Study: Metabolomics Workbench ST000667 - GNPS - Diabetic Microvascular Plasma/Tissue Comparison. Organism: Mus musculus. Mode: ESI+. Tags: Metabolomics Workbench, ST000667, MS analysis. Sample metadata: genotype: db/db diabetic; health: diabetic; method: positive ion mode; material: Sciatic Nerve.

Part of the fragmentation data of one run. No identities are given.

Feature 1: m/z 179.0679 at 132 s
Peak m/z | 59.051 | 73.031 | 77.039 | 79.054 | 90.045 | 118.044 | 133.068 | 161.061 | 179.067
I(rel) | 7 | 6 | 16 | 4 | 15 | 6 | 61 | 100 | 36

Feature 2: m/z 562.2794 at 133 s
Peak m/z | 161.959 | 306.014 | 441.208 | 459.220 | 502.261 | 562.279
I(rel) | 3 | 3 | 76 | 30 | 100 | 26

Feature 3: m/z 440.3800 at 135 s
Peak m/z | 59.063 | 81.072 | 85.032 | 180.980 | 240.143 | 241.162 | 279.218 | 295.205 | 297.230 | 297.271 | 309.230 | 315.247 | 315.273 | 321.230 | 324.316 | 333.274 | 333.283 | 336.183 | 336.325 | 339.224 | 339.244 | 350.307 | 357.249 | 357.303 | 375.260 | 377.312 | 381.298 | 398.305 | 399.156 | 399.286 | 423.286 | 423.299 | 423.351 | 423.381 | 423.411 | 440.374
I(rel) | 11 | 3 | 4 | 3 | 2 | 4 | 37 | 2 | 15 | 4 | 3 | 8 | 3 | 4 | 9 | 6 | 2 | 4 | 3 | 7 | 16 | 21 | 8 | 2 | 5 | 7 | 4 | 5 | 4 | 4 | 3 | 3 | 4 | 5 | 6 | 100

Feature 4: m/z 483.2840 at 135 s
Peak m/z | 136.932 | 177.110 | 192.956 | 210.974 | 216.898 | 224.065 | 282.071 | 283.166 | 283.183 | 284.042 | 292.303 | 300.966 | 303.179 | 310.306 | 310.325 | 315.165 | 342.303 | 342.327 | 358.060 | 361.227 | 363.189 | 363.200 | 364.982 | 410.221 | 439.368 | 441.209 | 446.234 | 446.299 | 459.204 | 459.219 | 459.253 | 464.299 | 464.323 | 477.220 | 477.244 | 483.286
I(rel) | 4 | 7 | 11 | 4 | 7 | 4 | 4 | 3 | 6 | 5 | 12 | 3 | 7 | 19 | 7 | 4 | 3 | 4 | 4 | 3 | 4 | 5 | 5 | 6 | 5 | 51 | 14 | 10 | 28 | 42 | 5 | 6 | 13 | 5 | 6 | 100

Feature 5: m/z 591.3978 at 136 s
Peak m/z | 59.062 | 459.211 | 471.149 | 509.287 | 531.277 | 533.349 | 591.401
I(rel) | 13 | 3 | 4 | 4 | 7 | 100 | 51

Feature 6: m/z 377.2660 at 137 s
Peak m/z | 57.074 | 59.066 | 98.975 | 116.967 | 123.120 | 182.191 | 195.045 | 196.910 | 207.983 | 256.968 | 274.973 | 295.184 | 295.193 | 317.188 | 319.213 | 335.185 | 377.266
I(rel) | 1 | 1 | 1 | 1 | 2 | 1 | 1 | 1 | 1 | 13 | 3 | 1 | 3 | 7 | 3 | 1 | 100

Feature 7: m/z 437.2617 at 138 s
Peak m/z | 59.062 | 295.192 | 313.201 | 322.900 | 355.209 | 377.199 | 395.206 | 396.234 | 402.229 | 437.256
I(rel) | 7 | 24 | 9 | 4 | 9 | 100 | 36 | 4 | 5 | 14

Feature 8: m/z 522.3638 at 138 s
Peak m/z | 59.065 | 184.072 | 292.303 | 462.161 | 464.305 | 464.389 | 522.367
I(rel) | 7 | 28 | 3 | 21 | 32 | 13 | 100

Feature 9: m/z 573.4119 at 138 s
Peak m/z | 195.034 | 256.958 | 317.185 | 317.204 | 453.182 | 471.185 | 513.205 | 513.227 | 573.412
I(rel) | 6 | 3 | 13 | 3 | 79 | 35 | 15 | 5 | 100

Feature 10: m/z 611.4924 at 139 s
Peak m/z | 295.194 | 313.206 | 331.212 | 355.213 | 491.228 | 551.430 | 569.442
I(rel) | 100 | 40 | 7 | 11 | 3 | 96 | 17

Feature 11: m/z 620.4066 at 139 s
Peak m/z | 185.097 | 185.136 | 499.186 | 524.245 | 560.350 | 576.411 | 585.322 | 602.391 | 603.332 | 620.405
I(rel) | 22 | 2 | 2 | 2 | 4 | 28 | 1 | 1 | 8 | 100

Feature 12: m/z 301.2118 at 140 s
Peak m/z | 59.062 | 62.063 | 98.976 | 132.932 | 180.978 | 188.999 | 198.991 | 238.999 | 241.003 | 241.044 | 245.059 | 255.119 | 283.289 | 284.167 | 284.224 | 284.259 | 301.211
I(rel) | 1 | 3 | 1 | 1 | 13 | 1 | 1 | 3 | 1 | 1 | 1 | 1 | 1 | 1 | 2 | 1 | 100

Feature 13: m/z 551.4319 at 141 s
Peak m/z | 184.072 | 185.070 | 195.034 | 295.192 | 313.204 | 331.219 | 408.158 | 431.220 | 433.085 | 468.208 | 491.223 | 491.246 | 491.257 | 534.295 | 551.431
I(rel) | 20 | 4 | 5 | 100 | 49 | 12 | 7 | 5 | 5 | 4 | 5 | 4 | 4 | 9 | 80

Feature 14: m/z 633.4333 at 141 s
Peak m/z | 195.035 | 377.195 | 395.204 | 453.184 | 471.208 | 513.190 | 513.209 | 557.155 | 573.255 | 573.413 | 575.351 | 591.418 | 591.434 | 616.174 | 616.269
I(rel) | 5 | 11 | 4 | 10 | 8 | 4 | 5 | 3 | 4 | 100 | 3 | 15 | 8 | 43 | 5

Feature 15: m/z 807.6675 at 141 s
Peak m/z | 104.108 | 195.031 | 295.193 | 453.173 | 490.231 | 491.208 | 491.237 | 524.365 | 546.369 | 551.135 | 551.419 | 551.441 | 569.439 | 649.416 | 687.322 | 689.412 | 727.402 | 745.394 | 747.317 | 747.380 | 747.410 | 747.463 | 749.354 | 789.463 | 807.679
I(rel) | 10 | 12 | 69 | 26 | 12 | 14 | 39 | 20 | 12 | 8 | 100 | 74 | 15 | 18 | 66 | 14 | 9 | 38 | 43 | 68 | 49 | 5 | 5 | 10 | 35

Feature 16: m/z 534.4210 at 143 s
Peak m/z | 59.063 | 60.087 | 104.105 | 195.033 | 216.946 | 391.977 | 397.045 | 427.090 | 439.115 | 473.254 | 474.186 | 474.978 | 517.250 | 517.301 | 534.429
I(rel) | 21 | 1 | 1 | 4 | 3 | 3 | 3 | 1 | 1 | 4 | 8 | 2 | 4 | 4 | 100

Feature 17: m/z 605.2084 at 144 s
Peak m/z | 59.063 | 217.018 | 411.046 | 605.206
I(rel) | 12 | 64 | 52 | 100

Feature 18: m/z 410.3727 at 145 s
Peak m/z | 57.073 | 59.063 | 71.088 | 115.077 | 149.024 | 155.113 | 155.126 | 167.037 | 172.144 | 195.039 | 261.149 | 279.161 | 307.976 | 322.312 | 336.331 | 367.363 | 393.216 | 393.236 | 393.313 | 410.373
I(rel) | 4 | 66 | 3 | 7 | 71 | 3 | 2 | 14 | 4 | 4 | 6 | 3 | 3 | 6 | 11 | 3 | 3 | 24 | 7 | 100

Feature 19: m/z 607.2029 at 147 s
Peak m/z | 59.063 | 59.078 | 195.035 | 217.010 | 217.025 | 218.020 | 219.023 | 307.261 | 308.267 | 377.323 | 411.059 | 413.043 | 413.065 | 413.305 | 487.275 | 503.194 | 546.358 | 554.839 | 554.863 | 607.207
I(rel) | 15 | 4 | 1 | 3 | 1 | 3 | 2 | 6 | 4 | 7 | 3 | 9 | 3 | 3 | 3 | 11 | 2 | 2 | 2 | 100

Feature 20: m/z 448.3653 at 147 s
Peak m/z | 59.063 | 60.061 | 116.968 | 195.039 | 196.040 | 253.086 | 254.089 | 254.106 | 413.275 | 448.366
I(rel) | 48 | 2 | 3 | 9 | 14 | 13 | 2 | 5 | 2 | 100

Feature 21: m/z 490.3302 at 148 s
Peak m/z | 195.037 | 196.040 | 250.182 | 281.048 | 318.316 | 336.318 | 416.303 | 472.288 | 472.310 | 472.331 | 472.374 | 473.163 | 473.322 | 479.023 | 490.330
I(rel) | 4 | 1 | 2 | 2 | 21 | 15 | 10 | 1 | 7 | 6 | 4 | 6 | 4 | 1 | 100

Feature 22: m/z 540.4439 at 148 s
Peak m/z | 89.060 | 133.086 | 177.112 | 195.043 | 239.145 | 327.205 | 343.004 | 378.334 | 438.191 | 479.185 | 480.201 | 480.228 | 498.212 | 523.108 | 523.151 | 523.414 | 523.455 | 540.444
I(rel) | 6 | 12 | 6 | 2 | 3 | 39 | 1 | 2 | 1 | 2 | 20 | 2 | 7 | 2 | 1 | 12 | 2 | 100

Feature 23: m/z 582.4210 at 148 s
Peak m/z | 184.074 | 524.370 | 582.425
I(rel) | 12 | 100 | 11

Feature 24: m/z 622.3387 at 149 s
Peak m/z | 104.106 | 104.110 | 184.075 | 195.035 | 428.017 | 482.328 | 506.287 | 517.172 | 560.209 | 561.219 | 562.191 | 562.287 | 562.320 | 579.157 | 580.165 | 580.190 | 580.214 | 622.342
I(rel) | 4 | 2 | 1 | 1 | 4 | 3 | 2 | 1 | 1 | 2 | 5 | 5 | 10 | 4 | 25 | 2 | 5 | 100

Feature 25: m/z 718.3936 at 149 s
Peak m/z | 184.075 | 506.364 | 524.366 | 598.187 | 603.541 | 674.405 | 718.397
I(rel) | 11 | 4 | 100 | 4 | 23 | 11 | 36

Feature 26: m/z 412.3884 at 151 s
Peak m/z | 59.063 | 217.017 | 218.022 | 376.318 | 412.388
I(rel) | 19 | 18 | 18 | 100 | 32

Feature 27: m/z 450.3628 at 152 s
Peak m/z | 59.062 | 116.970 | 195.035 | 256.300 | 397.299 | 433.205 | 433.292 | 450.360
I(rel) | 21 | 12 | 100 | 5 | 4 | 4 | 4 | 29

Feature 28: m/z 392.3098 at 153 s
Peak m/z | 81.075 | 116.970 | 116.990 | 123.113 | 149.022 | 150.027 | 161.133 | 197.190 | 271.939 | 289.951 | 301.287 | 301.304 | 310.163 | 319.300 | 321.333 | 322.176 | 331.989 | 332.276 | 336.327 | 354.340 | 374.301 | 377.220 | 392.306
I(rel) | 8 | 7 | 7 | 15 | 29 | 19 | 6 | 3 | 40 | 24 | 15 | 12 | 4 | 58 | 16 | 18 | 24 | 8 | 100 | 19 | 4 | 13 | 78

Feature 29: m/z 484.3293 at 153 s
Peak m/z | 155.012 | 175.017 | 231.083 | 233.156 | 312.319 | 341.305 | 342.314 | 343.313 | 355.202 | 411.266 | 466.319 | 467.336 | 484.332
I(rel) | 10 | 17 | 38 | 5 | 11 | 25 | 21 | 38 | 23 | 72 | 16 | 7 | 100

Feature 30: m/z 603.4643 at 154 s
Peak m/z | 195.039 | 217.012 | 321.217 | 339.215 | 339.234 | 395.160 | 395.175 | 395.191 | 409.028 | 413.182 | 437.185 | 437.203 | 457.195 | 483.175 | 483.218 | 499.174 | 501.173 | 517.208 | 521.175 | 542.223 | 543.168 | 543.209 | 543.238 | 543.277 | 559.132 | 603.460
I(rel) | 7 | 6 | 100 | 22 | 13 | 4 | 25 | 4 | 4 | 12 | 6 | 13 | 17 | 9 | 13 | 11 | 11 | 7 | 7 | 17 | 14 | 5 | 23 | 12 | 10 | 78
